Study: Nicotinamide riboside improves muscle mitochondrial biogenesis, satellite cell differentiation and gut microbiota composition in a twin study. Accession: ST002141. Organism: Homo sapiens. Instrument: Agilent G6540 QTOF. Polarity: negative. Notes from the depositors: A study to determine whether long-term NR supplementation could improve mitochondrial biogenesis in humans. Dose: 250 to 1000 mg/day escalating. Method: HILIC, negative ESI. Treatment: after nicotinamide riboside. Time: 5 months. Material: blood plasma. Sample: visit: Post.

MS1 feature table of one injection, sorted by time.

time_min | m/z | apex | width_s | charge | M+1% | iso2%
9.08 | 637.006 | 9.1e2 | 9 | - | - | -
9.08 | 318.993 | 8.4e2 | 6 | - | - | -
9.08 | 578.994 | 8.1e2 | 6 | - | - | -
9.12 | 604.999 | 9.1e2 | 22 | - | - | -
9.13 | 396.996 | 9.1e2 | 9 | - | - | -
9.13 | 635.000 | 8.6e2 | 10 | - | - | -
9.14 | 318.985 | 9.4e2 | 6 | - | - | -
9.14 | 400.995 | 9.2e2 | 16 | - | - | -
9.16 | 340.986 | 8.1e2 | 6 | - | - | -
9.17 | 636.998 | 8.8e2 | 35 | - | - | -
9.17 | 356.993 | 8.6e2 | 6 | - | - | -
9.20 | 228.990 | 8.8e2 | 5 | - | - | -
9.20 | 566.993 | 8.4e2 | 21 | - | - | -
9.22 | 406.994 | 8.2e2 | 15 | - | - | -
9.22 | 470.997 | 8.0e2 | 8 | - | - | -
9.23 | 256.986 | 1.0e3 | 6 | - | - | -
9.23 | 458.991 | 8.7e2 | 10 | - | - | -
9.25 | 762.998 | 8.0e2 | 4 | - | - | -
9.26 | 452.996 | 1.1e3 | 5 | - | - | -
9.27 | 376.990 | 9.4e2 | 24 | - | - | -
9.27 | 537.002 | 9.1e2 | 17 | - | - | -
9.29 | 398.989 | 8.8e2 | 9 | - | - | -
9.30 | 338.989 | 9.8e2 | 6 | - | - | -
9.30 | 374.990 | 9.5e2 | 40 | - | - | -
9.31 | 473.000 | 9.7e2 | 23 | - | - | -
9.31 | 468.994 | 8.7e2 | 25 | - | - | -
9.31 | 421.000 | 8.4e2 | 9 | - | - | -
9.31 | 564.995 | 8.4e2 | 18 | - | - | -
9.32 | 356.997 | 9.6e2 | 9 | - | - | -
9.32 | 512.998 | 9.5e2 | 20 | - | - | -
9.33 | 598.996 | 9.2e2 | 5 | - | - | -
9.33 | 428.992 | 8.7e2 | 4 | - | - | -
9.33 | 420.993 | 8.2e2 | 7 | - | - | -
9.37 | 408.993 | 1.1e3 | 56 | - | - | -
9.37 | 490.995 | 9.4e2 | 28 | - | - | -
9.37 | 484.999 | 8.4e2 | 13 | - | - | -
9.37 | 318.991 | 8.1e2 | 5 | - | - | -
9.38 | 226.995 | 1.0e3 | 15 | - | - | -
9.38 | 372.992 | 8.0e2 | 21 | - | - | -
9.39 | 554.996 | 9.2e2 | 21 | - | - | -
9.39 | 356.993 | 8.5e2 | 5 | - | - | -
9.40 | 456.995 | 8.9e2 | 4 | - | - | -
9.40 | 585.000 | 8.6e2 | 13 | - | - | -
9.40 | 648.993 | 8.1e2 | 11 | - | - | -
9.40 | 579.005 | 8.0e2 | 4 | - | - | -
9.42 | 396.996 | 9.0e2 | 9 | - | - | -
9.42 | 418.992 | 8.1e2 | 12 | - | - | -
9.44 | 488.995 | 9.1e2 | 12 | - | - | -
9.44 | 390.997 | 8.3e2 | 8 | - | - | -
9.44 | 274.992 | 8.0e2 | 23 | - | - | -
9.45 | 434.998 | 8.9e2 | 9 | - | - | -
9.45 | 370.995 | 8.9e2 | 21 | - | - | -
9.45 | 218.990 | 8.6e2 | 14 | - | - | -
9.45 | 292.986 | 8.2e2 | 13 | - | - | -
9.45 | 452.997 | 8.0e2 | 12 | - | - | -
9.46 | 432.994 | 9.3e2 | 36 | - | - | -
9.47 | 376.985 | 8.9e2 | 3 | - | - | -
9.47 | 448.999 | 8.6e2 | 9 | - | - | -
9.48 | 318.987 | 8.7e2 | 13 | - | - | -
9.48 | 314.990 | 8.5e2 | 11 | - | - | -
9.49 | 306.999 | 8.3e2 | 7 | - | - | -
9.50 | 244.986 | 9.7e2 | 5 | - | - | -
9.51 | 472.995 | 9.5e2 | 18 | - | - | -
9.51 | 500.998 | 8.7e2 | 24 | - | - | -
9.51 | 555.000 | 8.5e2 | 14 | - | - | -
9.52 | 490.994 | 9.4e2 | 10 | - | - | -
9.52 | 268.989 | 8.7e2 | 17 | - | - | -
9.52 | 516.990 | 8.2e2 | 6 | - | - | -
9.54 | 458.991 | 9.4e2 | 47 | - | - | -
9.54 | 641.002 | 8.1e2 | 6 | - | - | -
9.56 | 551.002 | 8.5e2 | 8 | - | - | -
9.57 | 664.995 | 8.8e2 | 18 | - | - | -
9.57 | 420.994 | 8.5e2 | 9 | - | - | -
9.58 | 572.996 | 8.5e2 | 18 | - | - | -
9.58 | 789.013 | 8.0e2 | 7 | - | - | -
9.59 | 516.999 | 8.1e2 | 16 | - | - | -
9.62 | 308.998 | 1.1e3 | 62 | - | - | -
9.62 | 390.997 | 1.1e3 | 10 | - | - | -
9.62 | 655.001 | 8.5e2 | 8 | - | - | -
9.64 | 406.992 | 1.1e3 | 4 | - | - | -
9.64 | 452.992 | 8.9e2 | 9 | - | - | -
9.65 | 294.988 | 9.0e2 | 7 | - | - | -
9.65 | 610.991 | 8.6e2 | 12 | - | - | -
9.65 | 508.997 | 8.5e2 | 9 | - | - | -
9.66 | 532.999 | 1.0e3 | 17 | - | - | -
9.66 | 436.993 | 9.9e2 | 4 | - | - | -
9.66 | 472.996 | 9.2e2 | 4 | - | - | -
9.66 | 300.992 | 8.8e2 | 18 | - | - | -
9.67 | 482.995 | 8.4e2 | 25 | - | - | -
9.68 | 294.984 | 9.1e2 | 11 | - | - | -
9.68 | 341.002 | 8.4e2 | 21 | - | - | -
9.69 | 400.996 | 8.3e2 | 18 | - | - | -
9.69 | 592.994 | 8.1e2 | 18 | - | - | -
9.71 | 587.001 | 8.6e2 | 86 | - | - | -
9.71 | 448.996 | 8.3e2 | 7 | - | - | -
9.73 | 468.997 | 8.8e2 | 10 | - | - | -
9.75 | 446.991 | 8.7e2 | 7 | - | - | -
9.77 | 602.999 | 9.0e2 | 17 | - | - | -
9.78 | 466.995 | 9.7e2 | 10 | - | - | -
9.78 | 314.990 | 9.4e2 | 11 | - | - | -
